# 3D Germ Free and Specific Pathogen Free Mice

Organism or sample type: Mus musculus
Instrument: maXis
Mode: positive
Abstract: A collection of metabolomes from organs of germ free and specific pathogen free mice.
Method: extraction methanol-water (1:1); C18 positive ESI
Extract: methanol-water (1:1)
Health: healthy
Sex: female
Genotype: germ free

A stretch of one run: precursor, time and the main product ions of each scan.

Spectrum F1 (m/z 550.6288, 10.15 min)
82.0897 14
89.0575 10
112.0843 10
115.9622 11
133.0912 10
177.1618 10
264.2675 17
297.2637 12
324.3325 11
341.3433 12
363.2002 10
451.0635 10
509.3510 11
550.6238 100

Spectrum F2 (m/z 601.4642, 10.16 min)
133.0904 11
177.1276 8
197.0114 8
242.2882 9
245.0001 8
327.2068 8
343.2193 12
429.2790 8
431.2706 9
441.3394 10
445.3952 8
570.6575 9
599.4025 10
601.4653 100

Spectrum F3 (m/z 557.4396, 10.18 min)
133.0864 10
153.0927 11
177.1012 7
277.2613 7
294.1913 7
297.0688 7
330.0464 9
336.9837 7
413.2766 8
453.3003 7
509.4280 8
555.3712 7
555.5351 7
557.4393 100

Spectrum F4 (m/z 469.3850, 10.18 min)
83.0598 10
118.0783 11
133.0882 10
134.0830 13
135.0861 9
191.0364 10
200.8638 9
309.1604 14
313.1613 9
347.2082 14
359.2074 8
361.3505 9
401.1161 9
469.3865 100

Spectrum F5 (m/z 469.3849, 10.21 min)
142.9414 4
175.1462 4
184.8940 4
190.9290 4
213.0125 4
218.1287 4
238.0675 4
238.2577 5
257.8877 4
295.7885 4
305.0876 5
309.1915 4
341.1989 4
469.3856 100

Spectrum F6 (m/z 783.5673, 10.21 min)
87.0426 14
117.0892 15
124.0866 55
125.0810 11
184.0733 100
185.0785 24
186.1246 16
273.1816 10
331.2243 11
429.2950 11
663.4555 13
700.9459 11
764.6400 13
783.5717 38

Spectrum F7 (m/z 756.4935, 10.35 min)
87.0441 76
184.0726 100
186.1312 30
200.1203 42
203.1252 61
229.1430 67
390.3185 23
418.3857 21
611.5403 29
616.6614 21
753.9609 21
754.0167 28
754.5325 30
756.4904 84

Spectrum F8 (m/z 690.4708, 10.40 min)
157.1278 15
177.1153 15
206.1432 14
207.1436 14
233.1771 14
280.9903 15
293.1991 34
432.1909 15
554.4430 19
686.5280 17
687.4470 21
687.5321 20
688.4744 100
690.4753 72

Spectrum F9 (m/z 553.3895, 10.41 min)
87.0467 14
203.1887 16
229.1385 13
305.2507 15
326.9654 16
329.9158 13
425.2721 13
471.5771 13
530.3387 15
550.6273 73
551.4094 30
551.4574 22
551.6272 39
553.3870 100

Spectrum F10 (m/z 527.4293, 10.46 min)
124.0866 16
153.0558 13
185.1236 17
231.1202 15
251.0862 15
355.1353 14
362.7464 14
372.2271 16
385.2696 15
469.3792 12
493.4928 14
525.3790 18
525.4484 14
527.4231 100

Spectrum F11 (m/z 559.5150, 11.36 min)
113.0608 13
161.0162 12
161.0490 12
206.9806 13
223.1295 14
225.2346 14
237.1115 12
265.1493 12
283.2575 11
371.1495 11
382.9100 12
432.9973 12
514.4692 12
559.5105 100

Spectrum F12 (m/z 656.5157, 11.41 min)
148.9784 16
158.9593 14
261.2243 18
282.2711 19
286.8280 19
328.8008 14
329.2010 18
373.2430 15
387.2511 15
461.2564 14
588.5351 100
589.5309 17
590.5422 23
653.3477 14

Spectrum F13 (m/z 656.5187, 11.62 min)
82.9455 14
181.0858 16
197.0558 13
227.8224 13
264.1245 15
280.8737 13
321.2467 15
335.3249 13
343.8857 13
416.2284 18
416.2609 16
588.5345 100
589.5369 38
633.4574 14

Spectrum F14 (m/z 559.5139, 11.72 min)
163.0783 15
172.1441 13
209.1337 17
303.1494 14
317.1410 19
357.1562 23
366.1911 15
371.1644 14
456.9929 17
458.2686 13
515.3134 23
557.4594 18
557.5783 20
559.5188 100

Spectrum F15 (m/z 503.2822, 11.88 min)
87.0467 17
89.0068 15
170.9647 14
211.0873 13
230.9806 13
315.2006 20
370.2000 12
457.2773 28
458.2769 17
459.3545 15
483.3565 20
501.3759 21
501.4303 13
503.2809 100

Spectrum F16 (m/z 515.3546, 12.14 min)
151.0361 10
158.9673 10
163.1143 10
219.1372 9
269.2634 12
284.2682 10
315.0709 10
333.1777 15
336.7868 10
363.1137 12
447.3736 11
469.3127 10
513.4556 9
515.3560 100

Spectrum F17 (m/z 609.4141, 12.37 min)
133.0833 9
175.1354 9
200.1230 9
205.0488 8
218.9277 9
229.1413 10
282.3134 12
293.3385 9
334.1608 9
396.9894 7
483.4963 9
606.4249 7
606.4975 8
609.4131 100

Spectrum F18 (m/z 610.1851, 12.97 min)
147.0658 20
149.0468 23
221.0848 30
239.0937 33
267.0005 18
281.0533 20
282.3157 25
285.0103 22
299.0619 23
300.0599 24
355.0717 100
356.0737 24
415.0343 17
418.9970 23

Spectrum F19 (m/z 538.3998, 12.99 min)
84.0027 63
124.1154 61
131.0391 58
176.0895 55
237.1119 57
254.2459 54
256.2676 60
282.2764 83
299.3035 85
377.2874 57
395.3366 62
397.7909 55
482.3228 70
538.3965 100

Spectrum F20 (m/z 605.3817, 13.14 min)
94.0632 13
177.0159 14
219.0981 10
264.7475 11
282.3164 16
364.2989 13
471.7016 10
537.3923 100
538.3965 23
539.3905 26
539.4340 14
569.3315 11
603.4079 29
603.4725 15

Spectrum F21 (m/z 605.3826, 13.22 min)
120.9884 7
124.0821 7
175.1464 7
200.9549 16
293.9013 7
333.1921 8
401.2396 7
412.2078 8
537.3967 100
537.4704 8
538.3992 24
539.3907 13
539.3978 20
603.4155 7

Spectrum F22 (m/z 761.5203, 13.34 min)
126.0582 15
147.0486 13
184.0723 72
243.2851 13
247.1173 100
248.1168 24
248.1679 17
249.1616 15
264.2694 21
496.1003 13
537.3918 15
538.3997 16
667.5189 13
683.6284 15
